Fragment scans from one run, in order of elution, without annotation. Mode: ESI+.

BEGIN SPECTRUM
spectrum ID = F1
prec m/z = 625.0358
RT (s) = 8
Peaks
623.032 18
622.029 100
558.017 4
540.006 11
477.989 4
475.992 2
455.987 2
393.970 2
END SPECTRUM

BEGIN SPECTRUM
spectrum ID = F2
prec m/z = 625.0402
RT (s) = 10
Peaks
623.032 18
622.029 100
558.016 5
540.006 12
477.989 5
475.993 3
455.986 2
393.970 3
END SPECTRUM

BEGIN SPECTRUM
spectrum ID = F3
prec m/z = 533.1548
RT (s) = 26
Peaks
363.099 14
362.098 100
353.092 51
321.053 16
281.069 26
279.041 17
272.065 45
263.060 20
200.044 35
191.039 37
END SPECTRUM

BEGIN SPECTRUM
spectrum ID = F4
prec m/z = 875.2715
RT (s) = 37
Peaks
534.145 2
533.663 3
533.156 15
365.101 3
363.101 15
362.097 100
353.098 6
272.059 2
END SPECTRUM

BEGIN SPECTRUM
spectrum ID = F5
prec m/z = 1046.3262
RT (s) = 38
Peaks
533.660 11
533.157 38
366.111 12
365.106 80
362.098 100
360.151 26
343.124 42
325.113 45
163.060 64
145.051 12
END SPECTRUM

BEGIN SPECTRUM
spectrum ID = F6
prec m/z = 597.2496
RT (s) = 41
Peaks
365.106 13
255.132 23
254.101 8
238.124 10
237.123 64
219.113 11
176.126 20
175.122 100
149.121 7
148.112 48
END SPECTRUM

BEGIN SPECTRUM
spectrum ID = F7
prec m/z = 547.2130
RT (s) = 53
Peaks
494.002 2
365.105 16
206.097 3
205.098 30
189.072 9
188.070 100
146.059 17
144.081 6
142.068 2
132.080 2
END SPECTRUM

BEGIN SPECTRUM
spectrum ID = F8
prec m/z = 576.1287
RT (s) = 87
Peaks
415.080 87
397.072 43
345.112 23
327.102 32
272.045 30
254.034 100
236.023 52
228.054 27
210.044 35
192.033 23
END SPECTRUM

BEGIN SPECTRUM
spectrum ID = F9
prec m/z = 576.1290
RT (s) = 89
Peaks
415.081 84
397.071 40
345.112 25
327.102 20
272.044 30
254.034 100
236.023 48
228.054 28
210.043 35
192.034 20
END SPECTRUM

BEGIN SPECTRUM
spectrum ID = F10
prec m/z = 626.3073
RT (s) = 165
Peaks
624.034 27
623.032 100
622.028 7
559.021 5
542.006 3
541.009 12
540.004 3
478.992 4
477.988 4
384.271 8
END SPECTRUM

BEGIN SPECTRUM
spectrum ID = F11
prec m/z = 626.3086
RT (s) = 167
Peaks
624.034 28
623.032 100
622.026 5
559.021 5
541.008 12
540.006 3
512.332 3
478.996 5
414.977 3
384.272 8
END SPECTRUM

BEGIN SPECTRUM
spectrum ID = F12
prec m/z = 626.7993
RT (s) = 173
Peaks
625.033 11
624.033 100
623.033 52
541.011 8
513.312 9
386.261 9
385.256 33
369.139 7
258.109 8
175.118 15
END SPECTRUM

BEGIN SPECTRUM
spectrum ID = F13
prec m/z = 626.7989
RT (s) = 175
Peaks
625.038 13
624.033 100
623.033 50
622.025 4
560.026 5
542.016 7
541.005 8
479.990 5
478.992 4
477.995 6
END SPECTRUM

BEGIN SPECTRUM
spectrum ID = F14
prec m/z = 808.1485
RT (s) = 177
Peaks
622.030 11
365.104 9
188.126 18
187.123 100
171.096 14
170.096 65
159.096 5
158.095 41
155.071 5
END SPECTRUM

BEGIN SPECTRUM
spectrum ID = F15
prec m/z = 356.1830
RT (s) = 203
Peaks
185.077 7
184.072 100
173.116 14
124.998 27
104.108 27
99.082 5
86.095 14
END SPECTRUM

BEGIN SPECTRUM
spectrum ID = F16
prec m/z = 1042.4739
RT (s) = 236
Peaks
395.231 17
312.195 22
286.157 10
285.157 100
268.130 19
226.122 12
211.145 15
186.088 74
183.150 19
158.094 30
END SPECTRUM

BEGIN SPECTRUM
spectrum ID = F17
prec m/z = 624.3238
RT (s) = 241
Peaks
622.029 100
558.017 4
540.005 11
477.988 4
475.995 2
393.970 2
END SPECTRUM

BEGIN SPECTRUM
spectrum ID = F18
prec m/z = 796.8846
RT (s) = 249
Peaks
796.883 50
416.235 24
415.233 100
318.181 28
211.143 47
205.097 27
188.070 55
183.148 38
159.093 18
129.101 18
END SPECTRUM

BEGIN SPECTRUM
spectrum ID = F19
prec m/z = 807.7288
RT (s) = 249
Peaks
707.351 24
415.234 47
318.185 15
292.168 22
268.167 18
211.144 67
188.073 16
184.150 16
183.150 100
129.102 17
END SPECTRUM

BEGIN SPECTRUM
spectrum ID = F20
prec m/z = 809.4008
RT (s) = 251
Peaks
809.402 53
707.350 11
416.236 12
415.233 44
318.182 15
245.114 17
211.143 37
188.070 16
184.153 12
183.149 100
END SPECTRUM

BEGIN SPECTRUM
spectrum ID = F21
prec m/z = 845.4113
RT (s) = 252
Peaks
845.411 76
416.237 19
415.234 56
318.183 19
268.164 10
211.144 56
205.097 14
188.070 13
184.153 11
183.149 100
END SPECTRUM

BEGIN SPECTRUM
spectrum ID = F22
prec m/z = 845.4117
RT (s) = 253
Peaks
845.412 67
743.867 11
416.239 13
415.235 51
318.181 18
211.143 59
205.096 14
188.068 15
184.152 10
183.150 100
END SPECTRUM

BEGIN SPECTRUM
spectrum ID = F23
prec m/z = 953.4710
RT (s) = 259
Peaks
922.443 12
860.449 9
633.825 9
334.065 18
333.063 100
284.120 10
199.179 11
136.076 8
129.099 16
86.095 15
END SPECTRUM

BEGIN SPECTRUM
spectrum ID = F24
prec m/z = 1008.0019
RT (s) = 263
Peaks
1008.002 100
535.325 7
422.242 9
416.237 14
415.235 57
325.188 20
318.183 7
212.104 17
211.144 32
183.149 24
END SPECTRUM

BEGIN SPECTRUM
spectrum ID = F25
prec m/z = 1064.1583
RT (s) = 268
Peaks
984.519 57
983.512 100
951.460 47
950.958 61
503.294 80
415.233 78
300.192 88
284.123 79
212.103 54
211.145 56
END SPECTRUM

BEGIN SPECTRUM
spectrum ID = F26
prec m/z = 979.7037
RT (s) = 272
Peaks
657.316 10
413.239 11
301.196 19
300.192 100
284.125 16
211.144 33
185.129 30
183.147 24
157.135 24
86.097 14
END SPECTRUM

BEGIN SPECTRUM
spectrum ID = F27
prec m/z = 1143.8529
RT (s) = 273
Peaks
1143.851 26
413.240 23
399.257 9
301.192 17
300.192 100
298.211 9
211.145 20
185.127 50
183.149 20
157.132 27
END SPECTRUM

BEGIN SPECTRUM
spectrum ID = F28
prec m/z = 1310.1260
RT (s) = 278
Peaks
1310.124 100
719.346 13
718.341 40
690.348 15
605.256 25
546.277 8
534.217 8
416.236 12
415.234 52
211.143 11
END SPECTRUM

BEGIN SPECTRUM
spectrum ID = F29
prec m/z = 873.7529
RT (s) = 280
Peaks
718.337 58
605.255 39
416.236 32
415.236 82
212.103 38
211.144 43
205.096 59
188.070 100
183.149 79
70.065 27
END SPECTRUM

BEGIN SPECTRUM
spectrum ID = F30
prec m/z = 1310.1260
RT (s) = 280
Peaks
1310.127 100
719.340 14
718.339 60
690.348 20
606.265 11
605.254 32
546.273 11
416.239 17
415.233 66
183.149 13
END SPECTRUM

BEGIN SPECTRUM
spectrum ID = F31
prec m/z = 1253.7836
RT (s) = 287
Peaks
1143.118 41
1142.613 51
1142.114 49
639.354 42
638.352 100
453.242 38
409.248 38
395.264 38
296.199 48
197.128 42
END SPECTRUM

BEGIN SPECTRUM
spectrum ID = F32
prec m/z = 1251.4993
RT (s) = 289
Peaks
1143.624 41
1143.118 65
1142.617 97
1142.113 62
638.351 100
537.303 49
395.266 37
340.163 51
296.197 81
197.128 45
END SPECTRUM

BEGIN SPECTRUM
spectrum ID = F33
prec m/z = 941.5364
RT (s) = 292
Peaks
941.535 82
825.955 22
441.307 34
421.173 80
292.128 100
211.144 24
197.129 27
181.097 32
169.133 21
136.074 76
END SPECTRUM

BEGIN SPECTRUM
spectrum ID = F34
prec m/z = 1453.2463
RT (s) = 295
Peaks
1143.617 51
1143.117 74
1142.617 100
1142.113 66
1106.613 46
1106.281 66
1105.946 57
638.352 61
340.162 52
296.199 45
END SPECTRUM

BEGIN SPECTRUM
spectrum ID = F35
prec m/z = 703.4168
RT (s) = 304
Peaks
647.342 26
421.171 35
292.130 52
258.109 28
231.171 37
227.175 53
199.180 55
181.097 29
136.076 100
86.096 45
END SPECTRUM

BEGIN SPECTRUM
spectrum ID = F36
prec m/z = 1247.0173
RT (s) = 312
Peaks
1139.571 13
441.310 13
429.218 28
428.215 100
415.235 40
331.164 25
217.134 17
211.144 29
183.148 25
136.076 34
END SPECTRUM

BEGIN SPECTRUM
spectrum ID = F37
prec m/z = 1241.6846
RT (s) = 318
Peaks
1151.692 100
1131.574 73
1131.072 82
864.951 78
864.448 89
807.909 78
734.376 93
730.953 88
649.324 87
441.308 92
END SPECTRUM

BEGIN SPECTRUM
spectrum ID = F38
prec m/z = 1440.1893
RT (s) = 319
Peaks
662.302 13
499.224 16
416.236 21
415.235 100
313.149 23
212.103 13
211.145 23
183.149 27
159.093 23
136.075 35
END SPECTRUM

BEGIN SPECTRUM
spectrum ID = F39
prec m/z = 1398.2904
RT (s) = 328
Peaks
1398.291 100
1334.679 19
1151.691 19
914.516 34
801.435 30
688.350 26
557.309 22
541.281 31
470.243 39
339.204 20
END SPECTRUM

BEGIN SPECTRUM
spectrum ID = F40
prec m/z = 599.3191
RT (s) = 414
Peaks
340.291 33
339.290 100
335.069 3
265.253 7
261.037 5
155.010 10
121.100 4
END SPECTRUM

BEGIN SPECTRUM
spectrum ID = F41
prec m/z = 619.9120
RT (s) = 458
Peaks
558.017 35
540.005 100
477.988 43
475.994 19
455.989 16
415.974 12
413.976 15
393.969 21
351.960 10
133.086 11
END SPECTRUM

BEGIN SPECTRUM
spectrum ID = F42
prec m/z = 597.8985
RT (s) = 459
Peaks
377.218 24
375.198 13
333.189 30
289.157 18
177.109 44
144.077 26
134.090 20
133.085 100
102.066 17
89.058 44
END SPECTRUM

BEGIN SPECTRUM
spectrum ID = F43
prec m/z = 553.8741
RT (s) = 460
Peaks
333.190 62
325.233 25
289.162 24
221.138 25
177.111 53
166.088 16
144.076 20
133.085 100
117.088 19
89.061 55
END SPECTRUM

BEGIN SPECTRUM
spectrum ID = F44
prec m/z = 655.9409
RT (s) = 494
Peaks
377.218 58
367.240 52
365.109 44
333.188 42
289.163 40
254.143 45
177.111 60
144.076 100
133.087 61
89.058 66
END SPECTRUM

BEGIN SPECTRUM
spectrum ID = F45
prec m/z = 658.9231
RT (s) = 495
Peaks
658.921 100
166.089 9
133.087 11
117.090 8
END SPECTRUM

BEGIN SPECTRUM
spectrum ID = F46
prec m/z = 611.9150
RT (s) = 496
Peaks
333.191 20
188.108 15
177.112 25
144.078 16
133.084 100
102.068 14
89.058 34
END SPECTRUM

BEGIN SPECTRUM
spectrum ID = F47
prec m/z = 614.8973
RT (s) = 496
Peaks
614.895 100
144.077 10
133.086 11
89.057 8
END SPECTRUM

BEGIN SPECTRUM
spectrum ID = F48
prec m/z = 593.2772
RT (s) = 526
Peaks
593.276 100
533.254 12
505.219 6
367.283 5
END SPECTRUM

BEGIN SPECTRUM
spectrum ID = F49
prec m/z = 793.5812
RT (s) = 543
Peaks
607.554 9
606.556 23
605.553 40
422.300 30
421.294 100
396.281 11
395.275 26
341.305 7
339.289 5
184.071 10
END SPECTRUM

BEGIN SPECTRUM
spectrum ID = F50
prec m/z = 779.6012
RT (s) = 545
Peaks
423.302 5
422.295 28
421.293 100
382.300 4
381.299 11
365.105 8
184.073 8
END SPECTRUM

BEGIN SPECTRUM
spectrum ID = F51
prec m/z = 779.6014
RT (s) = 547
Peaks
722.552 4
423.298 6
422.296 29
421.292 100
382.299 3
381.299 14
365.103 4
184.073 10
END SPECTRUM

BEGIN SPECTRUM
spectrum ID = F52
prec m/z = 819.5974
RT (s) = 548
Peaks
631.577 3
422.294 23
421.294 100
365.106 4
184.072 11
END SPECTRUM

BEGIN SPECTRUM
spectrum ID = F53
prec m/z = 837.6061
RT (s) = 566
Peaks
493.481 9
492.478 7
438.294 15
437.288 100
435.310 12
424.313 9
423.307 42
265.274 7
264.266 20
184.079 7
END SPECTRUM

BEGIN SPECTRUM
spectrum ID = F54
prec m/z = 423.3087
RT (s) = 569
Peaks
423.309 100
365.106 15
145.087 5
END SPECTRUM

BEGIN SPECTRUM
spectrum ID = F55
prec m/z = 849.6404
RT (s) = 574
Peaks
451.331 2
450.327 29
449.324 100
424.312 9
423.309 31
366.101 2
365.105 9
END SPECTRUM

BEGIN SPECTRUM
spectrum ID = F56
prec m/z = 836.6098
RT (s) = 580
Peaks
514.508 7
513.506 27
512.506 59
496.501 8
495.499 36
494.494 100
274.272 13
257.265 6
256.263 32
238.253 10
END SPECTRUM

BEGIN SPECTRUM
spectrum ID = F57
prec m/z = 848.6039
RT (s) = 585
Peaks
831.595 7
830.602 12
508.494 6
507.496 25
506.493 65
488.480 21
268.263 14
264.268 16
251.256 13
250.254 100
END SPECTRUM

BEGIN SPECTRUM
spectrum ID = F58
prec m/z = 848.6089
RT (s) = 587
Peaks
830.596 10
508.503 5
507.496 22
506.495 51
488.483 15
268.263 16
264.270 12
251.256 23
250.253 100
238.252 8
END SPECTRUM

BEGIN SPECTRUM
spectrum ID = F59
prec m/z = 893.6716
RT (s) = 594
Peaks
467.323 6
466.322 32
465.319 100
453.350 3
452.345 11
451.341 39
378.271 3
365.103 4
355.284 5
243.159 2
END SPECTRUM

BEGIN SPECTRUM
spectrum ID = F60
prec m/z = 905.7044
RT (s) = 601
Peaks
479.360 7
478.359 28
477.356 100
452.343 10
451.340 35
305.979 2
END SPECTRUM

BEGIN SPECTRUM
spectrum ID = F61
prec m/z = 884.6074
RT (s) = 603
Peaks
884.608 100
452.343 1
451.340 1
365.107 1
END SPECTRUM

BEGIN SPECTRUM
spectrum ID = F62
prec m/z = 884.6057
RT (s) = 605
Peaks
884.610 100
365.105 2
305.980 3
END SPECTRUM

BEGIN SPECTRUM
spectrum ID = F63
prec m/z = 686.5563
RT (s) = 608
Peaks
669.549 5
668.546 8
507.495 5
506.492 15
488.484 6
268.261 9
264.268 12
251.256 20
250.253 100
238.253 12
END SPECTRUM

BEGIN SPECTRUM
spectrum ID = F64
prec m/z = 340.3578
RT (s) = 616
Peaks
340.358 100
264.270 12
237.240 5
236.236 33
228.232 5
184.072 68
135.116 5
124.998 20
86.095 10
END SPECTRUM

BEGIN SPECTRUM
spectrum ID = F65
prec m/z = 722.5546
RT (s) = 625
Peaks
722.555 100
479.371 2
184.072 1
END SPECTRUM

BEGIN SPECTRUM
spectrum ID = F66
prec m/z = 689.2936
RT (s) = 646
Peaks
547.474 3
523.383 4
522.384 32
521.381 100
433.324 4
411.348 10
327.256 5
321.202 4
299.223 3
271.189 3
END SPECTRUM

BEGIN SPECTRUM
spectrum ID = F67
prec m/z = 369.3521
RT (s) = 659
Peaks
369.354 61
175.147 45
161.132 79
149.132 31
147.116 100
135.116 43
133.098 37
119.085 37
109.100 34
95.085 23
END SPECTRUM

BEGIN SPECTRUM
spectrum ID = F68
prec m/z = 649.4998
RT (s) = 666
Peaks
649.503 100
647.485 64
561.446 5
559.428 6
419.277 8
355.283 12
327.254 8
321.237 8
295.225 5
293.215 6
END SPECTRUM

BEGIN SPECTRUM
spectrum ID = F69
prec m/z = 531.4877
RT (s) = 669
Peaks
531.488 98
366.109 19
365.105 100
190.900 5
END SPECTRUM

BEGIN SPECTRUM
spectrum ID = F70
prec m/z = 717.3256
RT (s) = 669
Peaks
551.418 10
550.417 40
549.412 100
434.339 6
433.329 5
411.345 4
355.274 4
349.236 5
327.250 5
299.223 4
END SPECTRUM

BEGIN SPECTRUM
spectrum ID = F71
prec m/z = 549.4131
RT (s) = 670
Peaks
549.413 100
433.333 12
412.350 7
411.347 24
383.316 9
355.288 8
349.235 8
327.255 9
299.220 13
155.144 7
END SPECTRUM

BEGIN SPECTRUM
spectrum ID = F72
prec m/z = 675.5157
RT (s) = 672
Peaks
675.519 63
673.502 100
585.454 5
549.407 9
445.280 5
355.282 9
319.226 13
273.190 5
184.073 17
END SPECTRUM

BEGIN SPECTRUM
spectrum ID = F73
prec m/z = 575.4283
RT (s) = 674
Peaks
575.430 100
465.390 5
460.349 5
459.346 7
438.364 5
437.362 9
293.174 7
271.188 15
END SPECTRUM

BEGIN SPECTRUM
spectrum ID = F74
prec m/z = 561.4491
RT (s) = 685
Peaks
561.449 100
559.516 30
425.363 5
365.103 9
299.228 6
282.281 7
257.212 5
END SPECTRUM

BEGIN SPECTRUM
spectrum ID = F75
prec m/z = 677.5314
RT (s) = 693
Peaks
677.532 54
675.518 100
674.508 6
587.465 7
447.309 8
383.320 7
355.285 10
321.240 13
295.221 6
184.075 7
END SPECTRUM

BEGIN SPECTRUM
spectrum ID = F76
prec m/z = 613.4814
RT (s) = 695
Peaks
613.479 100
365.109 10
END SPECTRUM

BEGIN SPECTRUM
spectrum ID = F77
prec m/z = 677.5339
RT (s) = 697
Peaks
677.532 100
675.519 67
590.488 5
587.468 7
421.294 4
419.280 6
383.316 7
321.238 4
295.226 5
293.206 8
END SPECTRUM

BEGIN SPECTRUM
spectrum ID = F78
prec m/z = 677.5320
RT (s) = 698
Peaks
677.534 100
675.517 40
589.482 8
419.276 4
383.315 5
381.302 4
321.242 4
295.224 5
293.208 5
184.071 6
END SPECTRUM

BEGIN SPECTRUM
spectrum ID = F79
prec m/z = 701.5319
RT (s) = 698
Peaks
701.534 100
699.530 13
615.499 10
613.470 13
577.439 13
419.278 11
399.315 7
365.107 18
294.211 10
293.208 12
END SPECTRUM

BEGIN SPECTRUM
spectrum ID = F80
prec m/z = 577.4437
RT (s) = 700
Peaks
577.445 100
575.459 5
461.363 12
439.379 11
411.348 6
383.316 10
355.280 7
349.238 6
327.252 16
321.201 5
END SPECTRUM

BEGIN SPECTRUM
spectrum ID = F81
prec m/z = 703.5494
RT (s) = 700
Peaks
703.548 100
701.531 95
616.499 5
615.487 6
613.481 9
577.443 10
409.337 8
365.105 11
319.223 7
293.208 9
END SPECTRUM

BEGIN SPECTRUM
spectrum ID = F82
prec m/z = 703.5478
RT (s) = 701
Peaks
703.548 73
701.532 100
614.484 5
613.478 5
577.443 4
445.288 5
365.104 10
319.225 11
END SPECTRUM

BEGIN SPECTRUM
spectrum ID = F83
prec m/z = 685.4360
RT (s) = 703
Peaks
685.436 100
END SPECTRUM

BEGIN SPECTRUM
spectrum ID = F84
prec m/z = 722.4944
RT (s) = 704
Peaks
686.439 24
685.437 100
663.453 7
608.396 6
607.393 12
577.441 12
552.333 5
551.327 12
495.264 11
168.036 6
END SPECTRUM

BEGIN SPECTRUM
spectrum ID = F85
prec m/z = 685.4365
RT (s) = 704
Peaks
685.435 100
553.334 1
END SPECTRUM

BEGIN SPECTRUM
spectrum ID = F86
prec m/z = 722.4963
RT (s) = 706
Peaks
686.439 30
685.434 100
663.457 5
608.393 6
607.392 12
577.438 7
552.329 7
551.326 13
496.268 7
495.268 12
END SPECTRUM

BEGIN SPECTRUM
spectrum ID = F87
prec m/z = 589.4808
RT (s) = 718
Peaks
589.481 100
587.547 19
397.334 5
327.337 7
327.258 6
310.311 10
115.962 6
END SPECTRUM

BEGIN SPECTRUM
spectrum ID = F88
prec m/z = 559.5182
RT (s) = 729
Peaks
559.519 100
365.107 21
295.897 4
END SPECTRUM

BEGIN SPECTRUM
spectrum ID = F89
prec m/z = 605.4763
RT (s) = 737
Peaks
605.477 100
603.496 8
489.389 7
467.411 9
433.328 5
411.350 7
355.285 5
327.259 12
155.143 5
99.079 4
END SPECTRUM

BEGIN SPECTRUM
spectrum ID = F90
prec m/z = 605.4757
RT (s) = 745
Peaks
605.476 100
518.424 3
517.424 6
496.443 5
495.443 17
383.318 6
355.281 9
349.234 4
328.255 4
327.253 9
END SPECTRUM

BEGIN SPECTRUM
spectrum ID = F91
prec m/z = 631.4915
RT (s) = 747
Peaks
631.492 100
522.456 9
521.456 13
431.310 4
409.330 4
383.321 4
353.272 4
349.240 4
327.256 10
183.172 4
END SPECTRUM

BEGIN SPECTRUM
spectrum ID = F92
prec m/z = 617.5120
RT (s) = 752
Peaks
617.511 100
615.576 18
540.009 31
393.969 10
365.139 8
END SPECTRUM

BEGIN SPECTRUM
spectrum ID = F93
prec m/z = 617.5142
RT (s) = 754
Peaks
617.516 100
615.581 20
558.018 19
540.016 40
477.987 18
173.988 16
END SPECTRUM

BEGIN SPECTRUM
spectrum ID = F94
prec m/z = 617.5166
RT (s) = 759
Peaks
617.514 100
615.591 31
540.010 42
509.465 18
477.990 20
369.298 14
115.963 16
END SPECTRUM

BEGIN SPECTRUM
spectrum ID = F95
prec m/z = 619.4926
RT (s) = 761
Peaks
619.495 72
617.513 100
616.582 11
558.023 20
540.003 40
509.462 8
477.991 9
475.993 11
413.972 8
393.969 9
END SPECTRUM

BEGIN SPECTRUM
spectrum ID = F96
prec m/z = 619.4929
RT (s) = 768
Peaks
619.495 100
617.505 66
558.018 34
540.006 88
477.989 22
475.987 16
455.989 27
395.963 15
393.967 28
355.284 19
END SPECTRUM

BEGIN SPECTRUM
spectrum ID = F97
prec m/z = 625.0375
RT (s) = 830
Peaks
623.032 17
622.029 100
558.016 4
540.006 11
477.990 5
475.994 3
455.988 3
393.970 3
END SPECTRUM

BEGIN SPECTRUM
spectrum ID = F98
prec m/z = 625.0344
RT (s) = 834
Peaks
623.032 18
622.029 100
558.017 4
540.006 11
477.989 5
475.994 2
455.987 2
393.971 2
END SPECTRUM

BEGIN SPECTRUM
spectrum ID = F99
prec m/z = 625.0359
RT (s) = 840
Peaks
623.032 17
622.029 100
558.017 4
540.006 11
477.990 4
475.995 3
455.988 2
393.970 2
END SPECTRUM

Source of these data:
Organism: Bos taurus (cow) with fermenting bacteria
MS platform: maXis
This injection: extract: ethanol-water (19:1); brand: homemade (Horizon milk + Oikos yogurt); method: C18 reverse phase, positive ESI, maXis Impact; material: milk with yogurt culture
Study: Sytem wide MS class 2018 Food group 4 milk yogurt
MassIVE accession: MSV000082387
